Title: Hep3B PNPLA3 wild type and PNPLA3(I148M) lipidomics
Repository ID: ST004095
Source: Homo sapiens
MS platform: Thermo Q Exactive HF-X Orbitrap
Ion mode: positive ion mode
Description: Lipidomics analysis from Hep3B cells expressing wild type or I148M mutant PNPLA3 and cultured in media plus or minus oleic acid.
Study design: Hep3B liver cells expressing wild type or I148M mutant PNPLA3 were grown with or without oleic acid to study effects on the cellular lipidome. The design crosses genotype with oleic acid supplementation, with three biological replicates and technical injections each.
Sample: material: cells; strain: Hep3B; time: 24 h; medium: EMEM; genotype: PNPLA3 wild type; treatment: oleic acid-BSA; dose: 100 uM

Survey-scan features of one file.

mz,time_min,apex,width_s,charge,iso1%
858.669,14.64,1.0e6,34,-,-
788.682,14.66,6.1e6,6,-,-
904.601,14.66,7.5e5,9,-,-
659.512,14.66,7.4e5,25,-,-
860.249,14.66,5.7e5,7,1,72
565.566,14.67,5.5e6,20,1,43
811.100,14.67,9.6e5,11,-,-
828.575,14.67,9.5e5,13,-,-
879.588,14.67,8.3e5,10,-,-
794.622,14.67,6.5e5,10,-,-
758.222,14.67,6.4e5,21,-,-
782.654,14.68,2.3e6,7,1,59
706.537,14.68,9.5e5,40,1,46
946.571,14.68,8.6e5,21,1,79
764.639,14.68,6.7e5,8,-,-
766.572,14.68,5.8e5,7,-,-
804.633,14.70,1.1e6,9,1,35
703.574,14.70,7.8e5,23,-,-
1585.197,14.70,6.8e5,6,-,-
832.654,14.71,2.4e6,21,-,-
862.629,14.71,9.1e5,19,1,49
655.565,14.71,8.3e5,6,1,54
890.662,14.71,7.7e5,21,-,-
483.408,14.71,6.3e5,14,-,-
636.555,14.71,5.9e5,8,-,-
807.635,14.73,5.6e6,14,1,45
662.572,14.73,2.0e6,11,1,54
789.533,14.73,1.3e6,12,-,-
712.586,14.73,1.1e6,7,1,50
1120.771,14.73,8.1e5,5,1,85
667.527,14.73,8.1e5,12,-,-
894.619,14.73,6.1e5,14,-,-
846.612,14.73,5.7e5,11,-,-
688.587,14.74,4.9e6,6,1,46
1311.852,14.74,2.7e6,7,1,83
693.543,14.74,2.1e6,7,1,44
1328.877,14.74,1.3e6,7,1,85
671.562,14.74,1.0e6,7,1,40
709.516,14.74,9.6e5,7,1,58
1333.832,14.76,9.8e5,6,1,96
839.635,14.78,1.8e6,20,-,-
988.730,14.79,1.6e6,11,1,53
783.572,14.79,1.2e6,27,-,-
986.885,14.79,6.6e5,32,-,-
1251.830,14.79,5.8e5,5,1,108
568.566,14.80,6.3e5,5,-,-
580.566,14.82,7.8e5,9,1,40
562.556,14.83,9.7e5,8,1,40
602.548,14.83,7.6e5,10,-,-
686.573,14.85,5.1e6,6,1,48
745.656,14.85,4.0e6,23,1,47
691.527,14.85,3.4e6,5,1,50
707.499,14.85,2.0e6,6,1,48
729.661,14.85,2.0e6,23,1,43
341.305,14.85,8.2e5,6,-,-
734.605,14.85,6.5e5,29,-,-
725.687,14.87,6.3e5,26,1,60
1027.913,14.88,1.1e6,25,1,86
617.511,14.88,6.6e5,6,1,40
842.654,14.90,1.3e6,26,-,-
632.597,14.92,7.2e5,7,1,50
1151.814,14.94,6.6e6,6,1,64
1156.769,14.94,4.2e6,7,1,73
723.602,14.94,3.6e6,24,1,58
630.618,14.94,1.6e6,7,1,49
1116.776,14.94,1.5e6,7,1,66
644.494,14.94,1.0e6,305,-,-
614.587,14.94,5.7e5,7,1,49
693.543,14.96,7.2e6,7,1,47
776.616,14.96,2.8e6,23,1,54
709.517,14.96,2.8e6,6,1,53
671.561,14.96,1.7e6,7,1,58
707.605,14.96,1.6e6,23,1,51
654.579,14.96,7.9e5,8,1,51
868.607,14.96,6.1e5,14,1,61
831.694,14.97,2.1e6,15,1,52
271.151,14.97,7.4e5,24,-,-
227.070,14.99,1.4e6,129,-,-
1005.856,14.99,1.3e6,24,1,73
761.651,15.00,5.5e6,15,1,45
415.320,15.00,1.6e6,8,1,34
735.533,15.02,7.2e6,6,1,49
697.577,15.02,3.9e6,6,1,51
741.614,15.02,2.5e6,6,1,44
822.638,15.02,2.0e6,17,-,-
796.665,15.02,1.3e6,7,1,51
1416.126,15.02,9.2e5,5,1,99
828.692,15.03,1.5e6,6,-,-
352.246,15.03,5.9e5,25,-,-
821.651,15.05,2.2e6,10,-,-
794.567,15.05,1.5e6,8,1,53
1314.082,15.05,1.2e6,4,1,80
631.566,15.06,1.4e6,9,1,49
823.641,15.06,1.2e6,15,1,28
1484.921,15.08,1.1e6,7,1,102
764.639,15.08,9.5e5,11,1,64
1354.894,15.08,6.0e5,7,1,84
285.242,15.08,6.0e5,8,-,-
804.590,15.09,6.6e6,7,1,48
665.599,15.09,1.9e6,37,-,-
607.470,15.09,1.6e6,6,1,43
1160.003,15.09,1.4e6,5,1,81
1337.867,15.09,1.2e6,6,1,87
738.624,15.09,7.5e5,15,-,-
591.496,15.11,5.8e6,7,1,37
588.572,15.11,6.6e5,6,-,-
1201.993,15.11,6.0e5,6,1,68
606.582,15.11,5.8e5,5,-,-
1186.018,15.12,6.8e6,6,1,80
551.503,15.12,6.0e6,6,1,39
1181.062,15.12,5.2e6,5,1,76
274.274,15.12,2.8e6,54,-,-
658.510,15.12,1.7e6,301,-,-
556.442,15.12,1.4e6,314,-,-
1228.008,15.12,1.3e6,7,1,79
1150.784,15.12,1.1e6,5,1,59
829.681,15.12,9.9e5,7,1,49
848.616,15.12,9.3e5,6,-,-
1155.048,15.12,6.6e5,5,-,-
663.453,15.14,4.8e6,17,1,42
1281.841,15.14,3.6e6,5,1,73
614.484,15.14,2.1e6,310,-,-
825.619,15.14,1.9e6,7,1,31
600.468,15.14,1.2e6,301,-,-
1130.753,15.15,1.8e6,7,1,46
679.481,15.15,1.8e6,7,-,-
617.013,15.15,5.7e5,5,-,-
595.529,15.17,5.3e6,7,1,44
688.587,15.17,3.8e6,5,1,46
680.481,15.17,2.0e6,15,1,41
482.405,15.17,1.5e6,307,-,-
1090.762,15.17,1.1e6,8,1,91
676.587,15.17,6.9e5,6,-,-
790.557,15.17,5.9e5,17,-,-
1125.798,15.18,3.0e6,8,1,64
367.320,15.18,1.5e6,9,1,36
1254.023,15.18,1.1e6,10,1,76
604.600,15.18,1.1e6,8,-,-
701.583,15.18,6.2e5,6,-,-
214.426,15.20,9.4e5,14,-,-
1301.019,15.20,6.3e5,8,1,61
621.516,15.20,5.7e5,7,-,-
265.252,15.21,3.2e6,8,1,24
705.497,15.21,2.3e6,9,1,39
247.242,15.21,1.3e6,7,-,-
282.279,15.21,9.3e5,47,-,-
337.469,15.21,9.0e5,9,-,-
638.275,15.21,7.9e5,7,-,-
695.601,15.21,6.8e5,7,-,-
703.539,15.21,6.4e5,42,-,-
633.881,15.23,2.0e6,7,-,-
643.316,15.23,1.8e6,7,-,-
214.421,15.23,1.1e6,9,-,-
689.521,15.23,9.4e5,12,-,-
341.123,15.23,8.7e5,8,-,-
644.329,15.23,7.4e5,5,-,-
634.873,15.23,7.2e5,5,-,-
711.514,15.24,1.2e6,8,1,56
723.511,15.24,1.0e6,17,-,-
1283.111,15.26,3.3e6,5,1,85
1280.039,15.26,2.1e6,7,1,89
694.598,15.26,1.2e6,7,-,-
642.584,15.26,9.8e5,7,-,-
408.368,15.26,6.7e5,12,-,-
246.243,15.26,5.9e5,41,-,-
768.553,15.26,5.7e5,38,-,-
972.734,15.27,4.3e6,5,1,60
646.549,15.27,4.2e6,5,1,28
361.273,15.27,3.2e6,6,1,24
627.533,15.27,1.7e6,4,-,-
714.603,15.27,1.6e6,5,-,-
287.237,15.27,1.4e6,5,-,-
269.226,15.27,1.2e6,4,-,-
700.607,15.27,9.5e5,49,-,-
770.650,15.27,8.5e5,8,-,-
986.886,15.27,6.2e5,32,-,-
463.448,15.27,5.8e5,5,-,-
798.600,15.29,6.0e6,6,1,46
1288.065,15.29,4.6e6,5,1,93
824.615,15.29,4.4e6,7,1,52
846.637,15.29,1.8e6,18,1,55
836.616,15.29,1.7e6,10,1,54
311.258,15.29,1.1e6,6,-,-
890.663,15.29,8.4e5,19,1,64
683.501,15.30,6.0e6,6,1,44
552.572,15.30,2.7e6,6,1,37
537.535,15.30,9.6e5,30,-,-
838.627,15.30,9.2e5,4,1,35
808.667,15.32,1.2e6,6,1,66
706.538,15.32,6.7e5,68,-,-
688.587,15.33,3.4e6,6,1,52
826.680,15.33,3.3e6,8,1,52
730.574,15.33,3.0e6,7,1,42
828.647,15.33,2.6e6,18,1,53
825.687,15.33,2.2e6,18,-,-
867.666,15.33,8.1e5,24,-,-
671.562,15.33,6.5e5,5,1,60
632.598,15.33,6.1e5,6,1,48
776.662,15.33,5.9e5,18,-,-
693.543,15.35,2.5e6,6,1,46
